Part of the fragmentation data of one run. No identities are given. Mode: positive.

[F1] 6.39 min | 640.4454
81.0247 18
99.0841 12
115.1062 50
173.1518 37
185.1308 18
214.1552 24
231.1992 13
243.1712 51
272.1810 12
289.0612 12
295.1549 20
310.1451 16
325.2126 18
327.2543 12
337.1068 27
338.1298 12
347.2807 12
391.1600 13
417.2134 12
467.3864 15
471.8200 14
629.4539 15
631.9474 14
637.4850 14
637.9698 55
638.3881 12
638.4732 22
640.4439 999

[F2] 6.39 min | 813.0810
99.0757 75
101.0899 118
117.0887 158
137.1031 102
157.1014 98
175.1292 95
186.1196 235
206.1365 80
214.1315 78
215.1439 243
233.1724 117
273.1830 109
331.2249 129
389.2491 146
447.2969 203
505.3278 93
563.3776 154
621.4231 139
634.5811 136
652.5824 275
653.5873 139
679.4733 138
737.4953 133
795.5300 92
804.5651 77
805.0700 120
811.5298 999
813.0855 747

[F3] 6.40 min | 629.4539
81.0244 450
101.0888 84
115.1074 778
116.1087 65
117.0870 347
173.1516 999
174.1522 179
175.1296 198
185.1331 626
186.1310 74
214.1539 826
231.1632 74
231.1948 393
233.1717 118
243.1754 425
255.1528 66
272.1978 293
272.7021 185
289.2402 121
311.2222 89
369.2620 69
371.2398 111
427.3064 121
429.2805 176
485.3438 91
503.3687 67
599.4700 62
627.4821 131

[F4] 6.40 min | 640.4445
81.0261 8
115.1099 8
117.0848 14
133.0776 10
151.0155 8
163.1467 10
173.1515 21
175.1268 8
214.1490 13
229.2167 17
231.0613 8
231.1911 16
232.1086 8
232.1979 13
243.1736 19
272.1979 8
325.1771 9
325.1993 14
337.1100 10
411.3603 8
412.3659 9
439.2081 8
629.4474 10
632.8609 9
637.9664 35
638.4658 28
638.5051 17
640.4448 999

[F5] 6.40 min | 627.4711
81.0251 267
101.0942 70
115.1071 624
117.0860 407
173.1508 754
174.1483 71
175.1301 123
185.1312 396
214.1546 445
231.1953 218
232.1947 84
233.1746 84
243.1763 258
272.1952 171
289.2325 117
291.2135 83
369.2567 78
371.2399 92
429.2857 200
445.3043 85
447.3054 70
487.3267 75
543.3842 100
624.0333 999
625.0336 135
625.4374 127
625.4839 73
627.4785 245

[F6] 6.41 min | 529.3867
81.0616 95
87.0362 106
99.0755 270
108.0809 814
115.0700 138
117.0851 779
137.1031 587
157.1189 244
166.1241 311
173.1333 91
175.1314 999
177.1224 84
204.1520 82
233.1728 339
235.1859 95
251.2280 82
264.2686 125
291.2172 203
309.2194 91
367.2672 76
393.2054 78
406.7939 86
484.3536 104
510.4158 78
510.4932 224
511.4975 183
526.3623 80
527.4313 261

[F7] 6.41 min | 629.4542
81.0244 522
101.0900 151
115.1067 771
116.1111 79
117.0856 492
118.0887 66
173.1518 996
175.1306 288
185.1325 723
214.1528 999
231.1930 244
232.1924 63
233.1734 127
243.1748 407
272.1935 141
289.2362 155
301.7118 62
347.2816 149
369.2677 134
371.2387 89
427.3006 113
429.2805 186
485.3573 61
488.3300 61
601.4260 75
603.4028 65
617.4342 61
627.4830 206

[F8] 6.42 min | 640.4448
81.0259 19
115.1065 15
117.0874 10
133.0824 7
159.1389 8
173.1507 21
185.1331 10
187.0302 6
214.1537 26
235.1858 6
243.1769 11
272.1956 11
301.7161 6
313.2181 6
325.0646 6
337.1056 13
347.2751 6
371.2301 7
597.5936 6
633.6127 6
637.3934 6
637.5041 6
637.9719 31
638.4096 8
638.4777 15
638.5703 9
640.4437 999

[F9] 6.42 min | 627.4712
81.0253 401
99.0751 75
101.0909 168
115.1069 691
116.1119 60
117.0864 409
173.1509 999
175.1298 263
185.1314 669
214.1543 878
231.1925 313
233.1747 148
243.1749 397
272.1974 164
289.2482 66
301.2139 64
347.2802 72
369.2615 63
371.2393 165
387.2678 57
427.3018 63
429.2830 136
485.3481 72
543.3758 63
624.0360 680
625.0320 105
625.4083 62
627.4773 70

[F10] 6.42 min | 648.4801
115.1071 99
117.0859 63
133.0850 41
173.1493 133
175.1309 54
233.1673 45
337.1046 999
338.1054 112
645.4908 80
646.4164 42

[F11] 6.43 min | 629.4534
81.0255 516
101.0911 112
115.1073 658
117.0867 302
173.1519 953
174.1574 59
175.1306 157
185.1321 545
186.1331 54
214.1536 999
215.1570 48
231.1936 306
233.1715 139
243.1760 430
247.1896 48
249.2023 48
272.1957 174
272.6993 74
289.2380 144
301.2174 100
330.2393 66
347.2768 93
369.2603 53
371.2410 47
429.2859 70
445.3173 45
487.3192 52
627.4808 122

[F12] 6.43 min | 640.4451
87.0388 5
115.1045 16
141.1613 13
173.1526 14
177.1115 9
185.1377 16
214.1499 11
217.1012 8
227.1790 5
229.2127 7
243.1750 13
325.1993 9
337.1096 10
371.2516 7
399.2256 5
411.3606 5
429.2796 5
487.3269 5
514.2170 6
627.3484 5
629.4456 11
629.9604 7
633.1832 7
637.5093 14
637.9688 31
638.4661 18
638.5477 7
640.4435 999

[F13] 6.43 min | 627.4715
81.0250 470
101.0925 159
115.1067 999
117.0865 489
159.1365 97
173.1512 915
174.1521 115
175.1293 390
185.1321 626
214.1523 843
231.1938 215
233.1750 136
243.1741 323
272.1971 96
289.2373 148
291.2128 81
301.2170 87
311.2161 75
313.1966 63
387.2740 77
429.2834 110
445.3118 99
487.3267 69
503.3548 65
601.4213 98
623.0262 86
624.0305 822
625.0382 114

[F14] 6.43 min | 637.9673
115.1057 518
173.1183 138
173.1517 498
185.1275 307
202.1329 142
214.1491 226
235.1855 162
243.1756 158
247.8353 206
272.2004 263
272.7002 243
301.7166 142
325.1975 324
326.1970 142
338.1102 210
357.2726 146
438.3612 138
559.6455 138
617.4510 243
629.9399 150
635.4273 999
635.5220 166
636.4213 226
637.9651 663

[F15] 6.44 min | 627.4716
81.0251 607
101.0914 150
115.1079 815
116.1107 79
117.0869 488
118.0905 79
173.1519 999
174.1545 120
175.1309 161
185.1324 594
214.1540 906
231.1938 317
233.1735 252
243.1751 507
272.1957 179
272.7009 78
289.2378 160
301.2164 108
347.2788 95
371.2402 93
429.2856 142
485.3495 75
487.3245 82
503.3567 75
623.0338 71
624.0345 646
625.0438 85
625.4240 161

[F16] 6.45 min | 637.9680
115.1066 717
117.0863 445
157.1174 304
173.1517 364
185.1302 364
214.1511 396
231.1946 212
233.1736 244
243.1716 288
289.2321 228
293.1810 206
301.2175 179
325.2013 402
330.2451 434
337.1006 717
350.6892 174
368.2706 228
369.2545 190
495.3997 217
629.4587 369
630.9121 337
635.3696 239
635.4251 999
635.4962 331
635.5398 201
636.4360 635
637.9682 727

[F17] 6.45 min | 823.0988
79.0594 85
99.0765 114
101.0916 144
108.0815 467
115.0717 351
117.0868 377
118.0883 78
137.1035 118
157.1204 242
158.1228 94
159.1343 74
175.1304 662
195.1454 85
204.1486 110
215.1403 87
233.1736 999
262.1953 310
289.1992 92
291.2163 319
309.2246 121
320.2412 226
349.2645 132
367.2761 112
407.3026 192
425.3105 179
483.3557 134
657.4905 91
821.5560 157

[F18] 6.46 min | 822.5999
87.0397 200
99.0753 183
101.0909 173
108.0815 272
115.0699 355
117.0865 783
118.0894 96
137.1027 369
146.1073 84
157.1203 331
159.1341 137
166.1249 376
173.1145 118
175.1313 999
176.1376 86
195.1463 185
204.1512 386
233.1738 790
262.1941 560
289.1994 106
291.2187 401
309.2302 90
320.2351 271
349.2579 132
367.2673 120
407.2977 86
425.3056 172
819.5662 84

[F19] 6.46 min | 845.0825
115.0712 35
117.0869 36
147.0447 45
166.1271 25
175.1302 47
177.1140 26
186.1204 84
215.1423 51
233.1848 30
244.1624 25
273.1783 28
291.2135 28
340.2440 26
365.1375 46
471.3221 26
505.3484 26
621.4229 37
773.5123 28
841.5429 303
841.6182 51
842.1044 89
842.4969 36
842.5463 97
842.6036 158
843.0185 36
843.0817 85
843.5807 358
845.0800 999

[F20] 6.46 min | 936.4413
89.0518 65
117.1147 33
133.0798 136
147.0455 55
163.0825 31
167.1265 32
177.1126 36
207.1026 58
217.1822 37
231.1485 34
233.1174 57
251.1327 70
337.1058 33
357.1851 30
764.5499 32
905.5509 38
914.3788 34
932.4872 35
932.6648 42
932.9636 94
933.0240 43
933.4079 45
933.4697 275
933.6888 30
933.9645 177
934.4551 137
934.5531 33
936.4419 999

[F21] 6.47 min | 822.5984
87.0389 155
99.0753 200
101.0913 303
108.0814 292
115.0703 412
117.0870 622
137.1046 212
146.1067 118
157.1205 236
159.1353 148
166.1251 230
175.1311 999
176.1341 109
195.1474 258
204.1525 465
215.1612 123
224.1675 194
231.1575 121
233.1733 748
234.1780 123
262.1957 515
291.2148 550
291.7195 162
320.2394 159
349.2576 235
378.2808 178
425.3123 138
483.3519 126

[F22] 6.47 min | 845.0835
108.0802 18
117.0860 30
175.1329 29
186.1247 16
204.1519 16
215.1438 15
273.1837 16
282.2091 16
447.3003 23
505.3424 20
621.4147 23
622.4257 30
735.5115 15
737.4968 25
840.6362 15
841.5437 111
842.0963 81
842.5417 101
842.6024 60
843.0922 44
843.1748 15
843.3985 18
843.5715 357
845.0793 999

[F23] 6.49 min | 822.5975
87.0382 164
99.0756 261
101.0914 305
108.0809 368
115.0705 293
117.0863 579
137.1034 358
157.1204 293
159.1345 115
166.1257 414
173.1150 146
175.1308 999
195.1477 246
204.1511 354
233.1727 932
262.1947 448
289.2002 89
291.2171 516
291.7188 90
309.2265 88
320.2369 164
349.2594 178
367.2690 86
407.2960 100
425.3117 153
541.3977 129
599.4351 84
657.4733 89

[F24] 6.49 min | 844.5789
99.0751 12
101.0917 10
117.0852 14
137.1024 14
175.1326 20
186.1190 20
233.1767 12
244.1630 23
251.1364 11
365.1367 12
389.2481 15
389.7690 13
505.3359 22
563.3729 19
564.3807 11
619.4000 12
621.4239 13
677.4426 14
679.4638 28
737.5027 21
795.5424 21
841.1044 12
841.5430 47
841.5988 28
842.0995 74
842.5366 21
842.6056 64
844.5811 999

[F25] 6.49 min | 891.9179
89.0549 34
115.0684 14
119.0468 22
133.0824 41
145.0645 17
147.0485 36
163.0766 19
164.0731 19
177.1044 22
203.1236 19
207.0989 30
251.1325 20
275.1725 22
295.1576 14
339.1813 20
355.0666 16
513.3063 14
613.0956 15
690.4117 14
843.5878 13
867.6287 13
887.6293 18
888.8092 13
888.9408 69
889.4395 95
889.6401 38
889.9460 126
891.9138 999

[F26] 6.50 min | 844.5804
117.0854 14
157.1216 8
175.1311 22
186.1197 20
206.1350 9
207.1036 11
215.1453 10
244.1643 11
273.1883 8
302.2062 9
331.2245 14
365.1337 8
389.2562 9
418.2945 10
447.2947 11
505.3344 18
563.3701 10
621.4216 18
737.5011 18
795.5454 11
833.5907 8
834.0967 14
840.6290 8
841.0939 9
841.5410 66
842.1047 77
842.6018 96
844.5813 999

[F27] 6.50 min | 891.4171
89.0530 88
115.0732 24
133.0826 166
147.0449 52
163.0730 24
166.0892 29
177.1180 26
189.0936 35
205.1221 27
233.1689 32
251.1254 52
262.1944 29
267.2460 26
309.1923 33
357.0677 37
426.2891 31
431.0993 24
671.3908 24
689.4241 34
887.4406 37
887.5894 53
887.6523 33
888.5629 35
888.9373 75
889.4349 136
889.5878 29
889.6425 27
891.4148 999

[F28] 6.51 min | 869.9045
87.0379 23
89.0554 34
101.0633 17
133.0844 80
145.0633 22
147.0436 27
159.0959 22
163.0749 29
177.1082 40
205.1201 18
207.1010 30
208.1104 19
251.1387 23
291.2176 23
349.2654 23
389.2678 18
486.3051 20
602.3647 19
844.5886 19
845.0604 17
866.6070 29
866.9204 58
866.9784 17
867.0888 18
867.4255 63
867.6166 20
867.9148 69
869.9008 999

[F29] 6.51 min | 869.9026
75.0201 34
89.0544 23
90.0586 19
117.0901 23
119.0459 27
133.0820 40
134.0869 18
145.0646 27
159.0992 40
177.1106 27
189.0926 22
207.1018 26
221.1383 38
251.1324 33
296.1602 21
557.3394 21
844.5855 19
865.6104 19
866.5707 41
866.6133 28
866.9302 143
867.0971 20
867.4292 170
867.5981 37
867.9299 133
868.1153 21
868.3692 31
869.9016 999

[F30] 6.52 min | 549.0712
87.0398 74
87.0751 58
99.0747 72
101.0920 113
108.0810 999
115.0690 183
117.0863 812
137.1020 152
157.1196 109
158.1248 52
166.1246 112
175.1303 722
176.1300 86
181.1164 48
204.1540 139
205.1539 62
215.1630 92
233.1722 410
262.1996 68
291.2156 170
309.2296 70
337.1050 101
349.2547 68
425.3097 68
426.3191 53
431.2623 48
465.3425 48
483.3493 72

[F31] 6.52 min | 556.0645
81.0246 263
87.0354 209
99.0754 235
108.0819 999
115.0703 457
117.0874 821
137.1041 469
157.1199 235
166.1250 640
175.1282 425
176.7883 178
185.1112 266
186.1206 178
195.1491 558
195.8034 225
215.1441 355
233.1767 342
244.1664 222
293.2083 174
389.2497 206
390.2516 203
447.2950 212
448.2970 222
505.3350 238
536.5099 238
537.5075 225
545.3662 162
553.4592 282

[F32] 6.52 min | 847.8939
843.5755 56
844.0757 103
844.5800 999
845.0827 894
845.5852 496
846.0870 172
847.8900 164

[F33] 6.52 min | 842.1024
99.0767 210
133.0837 531
157.1185 378
175.1302 343
186.1214 790
215.1418 324
244.1628 229
273.1896 498
302.2137 218
337.1036 188
447.2942 234
448.3099 191
505.3292 351
563.3771 215
563.4129 242
564.3567 215
619.3986 201
621.4210 308
679.4620 237
737.5031 250
831.6163 215
839.6574 654
842.1029 999

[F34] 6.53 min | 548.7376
87.0391 199
99.0753 220
101.0918 110
108.0818 999
115.0712 134
116.0733 48
117.0864 831
118.0921 60
133.0836 43
135.0967 42
137.1024 374
157.1196 89
166.1256 363
175.1304 853
176.1341 106
204.1517 67
233.1739 415
234.1766 75
291.2174 155
292.2195 42
309.2240 47
349.2600 74
367.2664 78
425.3156 66
483.3531 74
484.3544 43

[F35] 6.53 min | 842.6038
87.0383 241
117.0872 359
133.0795 357
157.1229 272
159.1319 185
175.1332 520
177.1159 283
215.1417 279
233.1739 312
244.1689 250
273.1891 319
302.2136 234
331.2274 401
349.2570 205
389.2484 301
447.2988 334
505.3354 272
506.3429 236
563.3745 334
621.4184 477
679.4535 399
737.4969 403
738.5010 267
795.5466 245
839.6384 403
840.6437 221
841.0844 321
842.6008 999

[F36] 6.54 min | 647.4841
115.1066 101
117.0862 254
173.1510 104
175.1297 238
233.1748 109
291.2163 76
337.1052 999
338.1019 154
644.4246 44
645.5007 77

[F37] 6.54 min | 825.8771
87.0394 98
99.0748 238
101.0912 253
108.0811 367
115.0703 302
117.0864 669
137.1032 448
157.1193 242
159.1351 118
166.1248 337
175.1309 999
195.1460 213
204.1524 444
224.1683 88
231.1578 81
233.1734 836
234.1778 89
262.1951 426
291.2168 484
291.7175 102
320.2364 165
349.2602 211
367.2682 145
425.3091 154
483.3525 106
599.4365 78
823.8968 79
825.8762 537

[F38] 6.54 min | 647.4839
87.0395 48
99.0756 74
101.0912 41
115.0693 66
115.1072 535
117.0862 637
118.0898 72
135.1028 41
145.1148 59
159.1364 43
173.1517 307
174.1535 85
175.1301 501
231.1941 47
233.1729 274
291.2132 46
309.2358 42
337.1054 999
338.1087 149
345.1685 41
407.2948 42
644.4693 49
645.4930 174
647.4817 46

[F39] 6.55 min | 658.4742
81.0250 475
101.0930 153
115.1086 860
116.1110 202
117.0871 461
173.1515 999
175.1308 294
185.1351 691
214.1530 780
231.1950 437
232.1939 160
233.1736 270
243.1732 776
272.1953 327
272.7001 179
289.2351 346
291.2058 136
301.2212 167
311.2178 205
371.2396 195
429.2834 245
487.3288 141
543.3961 146
546.3732 176
561.3945 169
601.4333 169
607.3895 150
658.4771 289

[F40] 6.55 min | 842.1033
101.0897 131
117.0852 289
157.1216 191
175.1321 411
176.1306 108
177.1134 134
215.1436 284
233.1724 175
244.1647 228
273.1861 273
291.2153 157
302.2070 163
302.7070 112
313.1982 152
331.2272 162
389.2539 165
447.2889 225
505.3313 205
563.3679 149
564.3889 102
621.4190 407
679.4371 152
737.4939 228
795.5485 320
834.6108 115
839.6643 422
840.4824 103
842.1035 999

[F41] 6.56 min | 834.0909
99.0755 404
101.0914 267
115.0706 215
117.0865 565
157.1022 286
157.1187 267
159.1353 204
175.1306 523
186.1218 759
206.1375 198
215.1440 999
233.1730 493
244.1654 892
273.1856 839
302.2073 736
302.7078 261
331.2255 454
331.7310 220
360.2493 274
389.2576 328
447.2944 396
505.3346 386
563.3761 394
621.4169 472
679.4592 384
737.5006 357
795.5444 241
830.0558 201

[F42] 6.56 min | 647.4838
99.0748 48
101.0897 192
115.0710 112
115.1077 490
116.1099 78
117.0865 729
118.0894 64
173.1513 618
174.1402 112
175.1311 514
176.1380 55
231.1886 85
232.1953 42
233.1723 320
234.1828 50
291.2188 185
337.1040 999
338.1093 64
349.2630 89
465.3310 64
644.4626 67
645.4905 131

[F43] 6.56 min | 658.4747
81.0245 409
101.0883 167
115.1075 609
117.0866 423
173.1522 999
174.1557 94
175.1305 407
185.1322 396
203.1638 98
214.1537 815
231.1950 330
233.1744 125
243.1745 313
255.1547 84
272.1972 360
272.7005 94
301.2126 130
301.7242 138
347.2837 114
348.2846 98
371.2487 115
372.2443 83
429.2778 184
485.3431 79
487.3240 91
543.3915 103
545.3626 76
617.4271 96

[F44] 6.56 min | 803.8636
87.0386 50
89.0537 65
99.0757 61
101.0891 24
108.0821 40
115.0715 40
117.0881 62
119.0482 61
133.0824 82
137.1016 29
147.0435 28
157.1239 27
163.0745 41
166.1248 26
175.1288 101
207.1034 56
208.1065 29
233.1760 33
251.1276 29
283.2585 25
299.0660 28
796.2856 29
800.8843 81
801.3962 39
801.5709 36
801.6157 41
801.8862 91
803.8614 999

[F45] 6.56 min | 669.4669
81.0270 21
101.0933 19
108.0803 12
115.1051 17
117.0856 29
118.0982 11
173.1525 39
175.1286 18
185.1320 22
195.1659 10
231.1557 13
272.1897 11
289.2371 11
312.2834 12
355.0710 17
365.1397 25
387.2451 13
411.3712 12
425.4087 12
554.3676 10
648.4426 11
662.6779 12
666.4462 58
666.9927 41
667.4309 28
667.4807 62
667.5568 38
669.4656 999

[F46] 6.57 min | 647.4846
99.0737 104
101.0911 104
108.0821 48
115.0699 143
115.1073 666
116.1128 91
117.0866 999
118.0893 114
173.1157 49
173.1507 839
174.1475 108
175.1297 819
176.1332 111
231.1950 116
233.1723 457
234.1743 87
291.2144 197
337.1047 868
338.1066 122
349.2586 103
407.2998 86
408.3024 47
644.4457 43
645.4813 74

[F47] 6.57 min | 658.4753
81.0251 261
101.0911 113
115.1075 592
117.0855 297
173.1507 999
174.1563 91
175.1304 322
185.1324 423
186.1288 71
214.1544 720
231.1927 293
233.1724 107
243.1744 330
249.2050 58
255.1570 72
272.1934 165
289.2374 148
311.2356 62
330.2433 97
347.2735 65
349.2603 81
369.2561 58
371.2392 164
387.2682 66
427.3083 74
429.2884 94
485.3438 72
658.4756 97

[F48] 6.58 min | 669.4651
81.0248 25
115.1057 25
159.1129 13
173.1517 23
174.1519 15
185.1339 44
214.1511 20
231.1946 24
233.1725 21
243.1719 16
272.1992 29
280.2615 11
289.2320 11
301.2088 21
330.2384 10
331.2276 19
337.1150 13
340.2430 11
365.1322 20
411.3539 13
663.4492 13
666.4438 60
666.9966 33
667.4008 9
667.4932 42
667.5361 49
667.6324 11
669.4663 999

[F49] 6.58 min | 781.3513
89.0526 52
108.0826 33
119.0475 43
133.0811 87
157.1174 30
163.0722 38
166.1252 41
175.1239 31
199.1307 17
207.0986 38
249.1458 21
251.1315 35
337.0981 34
349.2527 17
471.2556 24
485.3128 26
513.3145 18
778.4755 19
778.5562 21
778.8646 83
779.3720 92
779.4304 18
779.5836 24
781.3492 999

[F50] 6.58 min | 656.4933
81.0253 323
101.0919 71
115.1067 690
116.1115 69
117.0863 493
173.1516 999
175.1306 227
185.1338 497
203.1610 73
214.1534 709
231.1954 283
232.1978 86
233.1732 164
243.1775 324
255.1537 65
272.1933 169
289.2356 91
301.2188 136
311.2201 105
337.0942 78
338.1071 63
339.1121 64
347.2764 88
369.2614 141
387.2729 60
429.2776 89
487.3282 106
543.3866 111

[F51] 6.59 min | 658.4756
81.0246 417
101.0893 61
115.1074 765
116.1120 86
117.0866 441
173.1519 999
174.1544 72
175.1287 175
185.1316 730
214.1540 932
231.1927 278
232.1923 93
233.1742 252
234.1776 58
243.1752 476
249.2059 55
255.1558 68
272.1959 317
289.2332 77
291.2153 97
301.2162 216
301.7190 77
347.2790 141
369.2570 81
429.2811 99
487.3245 59
543.3860 59
658.4807 66

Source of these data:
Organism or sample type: Homo sapiens
Mass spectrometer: maXis
Run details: clinical group: healthy; material: skin
Data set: DrugMetabolism
